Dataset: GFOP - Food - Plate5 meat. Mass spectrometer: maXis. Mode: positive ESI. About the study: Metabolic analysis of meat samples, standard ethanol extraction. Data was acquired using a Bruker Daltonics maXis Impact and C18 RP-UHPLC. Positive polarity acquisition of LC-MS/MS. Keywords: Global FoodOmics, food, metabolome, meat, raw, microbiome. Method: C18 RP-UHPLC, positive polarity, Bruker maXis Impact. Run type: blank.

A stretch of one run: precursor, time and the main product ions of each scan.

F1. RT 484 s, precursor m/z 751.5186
184.0725 16
185.0751 5
751.5172 100

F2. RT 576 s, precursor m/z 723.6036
184.0723 16
361.2728 4
362.2745 2
723.6015 100

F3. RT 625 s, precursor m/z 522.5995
184.0706 7
190.9045 12
270.3145 4
381.3313 3
520.5809 4
522.5984 100

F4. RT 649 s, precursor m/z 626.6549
190.9025 4
456.9924 5
477.9930 5
540.0102 4
541.0109 10
559.0238 5
623.0321 100
624.0331 65
625.0399 8

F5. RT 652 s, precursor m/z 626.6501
190.9014 8
456.9872 4
478.9961 5
541.0098 16
559.0187 4
560.0184 4
622.0322 5
623.0321 100
624.0343 67
625.0336 8

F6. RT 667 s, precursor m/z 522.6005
190.9026 17
208.9119 5
522.5978 100

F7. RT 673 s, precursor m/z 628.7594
190.8997 6
628.7604 100

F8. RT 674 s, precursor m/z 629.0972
117.0913 7
190.8992 5
629.0956 100

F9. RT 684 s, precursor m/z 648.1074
337.1087 9
632.4235 5
648.1086 100

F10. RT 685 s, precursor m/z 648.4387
117.0952 5
135.0037 8
337.1053 14
648.4399 100

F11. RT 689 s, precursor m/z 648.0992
135.0041 8
337.1055 4
380.2442 3
389.2557 7
409.2657 7
632.0784 3
632.4197 5
632.7542 3
648.1027 100

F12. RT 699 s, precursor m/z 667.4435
135.0004 5
394.2417 9
511.5633 5
651.4411 5
651.7659 6
652.1031 7
667.4470 100

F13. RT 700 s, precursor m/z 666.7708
226.9499 6
331.2081 5
385.2310 4
510.8218 4
511.5742 4
649.4177 6
652.1169 5
666.7687 100

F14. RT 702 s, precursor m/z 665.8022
135.0062 42
158.9683 60
371.2433 45
409.7672 51
417.2493 47
438.7881 37
475.2817 42
533.3311 39
538.3331 37
591.3688 43
651.4299 67
651.7659 100
652.1096 45
663.4554 42

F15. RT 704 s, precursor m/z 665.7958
134.9983 52
136.0615 75
417.2449 53
423.2606 65
452.2821 68
510.5634 47
525.8464 56
622.0316 50
649.4089 63
651.4434 66
652.1039 100
663.4664 60

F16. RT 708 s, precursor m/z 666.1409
135.0020 90
158.9677 32
284.8123 32
439.2063 35
495.2736 100
496.2737 41
510.5656 35
551.3286 65
552.3301 47
608.3940 32

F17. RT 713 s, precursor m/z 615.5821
135.0030 5
615.5808 100

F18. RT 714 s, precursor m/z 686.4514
135.0021 3
452.2874 3
475.2818 5
533.3268 3
539.3427 6
671.1105 4
683.4359 3
686.4532 100

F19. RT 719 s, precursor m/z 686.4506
135.0011 6
380.2492 4
438.2951 6
452.2763 4
533.3290 5
683.4388 4
686.4518 100

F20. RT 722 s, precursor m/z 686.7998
409.2655 5
438.2825 4
671.1267 5
671.4536 6
686.7997 100

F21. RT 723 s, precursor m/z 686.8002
132.9884 4
135.0037 7
342.2265 4
447.2943 4
686.7977 100

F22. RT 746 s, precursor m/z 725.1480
685.4386 12
707.4452 6
709.4761 8
710.1413 8
725.1484 100

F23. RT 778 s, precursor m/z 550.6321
135.0045 9
550.6301 100

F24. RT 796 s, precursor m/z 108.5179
57.9384 30
72.9388 19
87.0047 34
88.0052 23
90.9497 20
96.0113 18
97.0106 59
99.9484 100
101.9477 30
